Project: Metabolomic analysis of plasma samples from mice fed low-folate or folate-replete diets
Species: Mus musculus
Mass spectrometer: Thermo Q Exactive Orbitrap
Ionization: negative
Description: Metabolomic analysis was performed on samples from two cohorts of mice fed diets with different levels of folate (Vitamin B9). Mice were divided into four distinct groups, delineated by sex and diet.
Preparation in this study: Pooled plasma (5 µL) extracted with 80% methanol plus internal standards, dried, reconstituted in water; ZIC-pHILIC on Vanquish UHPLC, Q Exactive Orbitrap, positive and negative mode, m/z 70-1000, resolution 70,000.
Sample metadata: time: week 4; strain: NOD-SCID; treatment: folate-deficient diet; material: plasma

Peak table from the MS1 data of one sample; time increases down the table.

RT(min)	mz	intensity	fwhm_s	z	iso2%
0.29	125.900	5.2e4	11	-	-
0.41	121.030	2.8e5	15	-	-
0.49	125.900	5.8e4	24	-	-
0.51	115.077	2.3e5	28	-	-
0.84	121.030	2.8e5	28	-	-
0.90	115.077	2.1e5	11	-	-
0.92	117.929	3.8e4	89	-	-
1.02	115.077	2.2e5	11	-	-
1.02	414.877	6.3e4	84	-	-
1.14	121.030	2.8e5	6	-	-
1.20	214.833	8.1e4	84	-	-
1.22	121.030	2.7e5	9	-	-
1.26	107.934	1.1e5	91	-	-
1.28	397.866	3.5e4	50	-	-
1.32	343.065	5.1e4	85	-	-
1.34	292.892	7.5e4	83	-	-
1.36	212.835	7.4e4	79	-	-
1.36	216.831	3.2e4	67	-	-
1.39	474.844	8.2e4	78	-	-
1.39	310.903	4.7e4	84	-	-
1.45	205.833	6.2e4	43	-	-
1.45	203.835	5.6e4	63	-	-
1.47	194.869	1.2e5	77	-	-
1.47	196.867	1.0e5	75	-	-
1.47	169.834	6.9e4	5	-	-
1.47	167.837	5.4e4	38	-	-
1.49	125.900	8.9e4	39	-	-
1.51	366.015	4.0e5	8	2	-
1.51	367.013	3.5e5	9	2	-
1.51	368.012	2.4e5	7	-	-
1.51	298.083	1.5e5	6	-	-
1.51	462.258	9.8e4	5	-	-
1.51	315.073	8.2e4	6	-	-
1.51	314.075	6.6e4	6	-	-
1.53	881.525	3.7e5	22	1	-
1.53	277.720	2.6e5	10	-	-
1.53	669.076	2.1e5	8	1	74
1.53	365.017	2.0e5	9	-	-
1.53	764.562	1.8e5	12	1	-
1.53	461.250	1.3e5	8	-	-
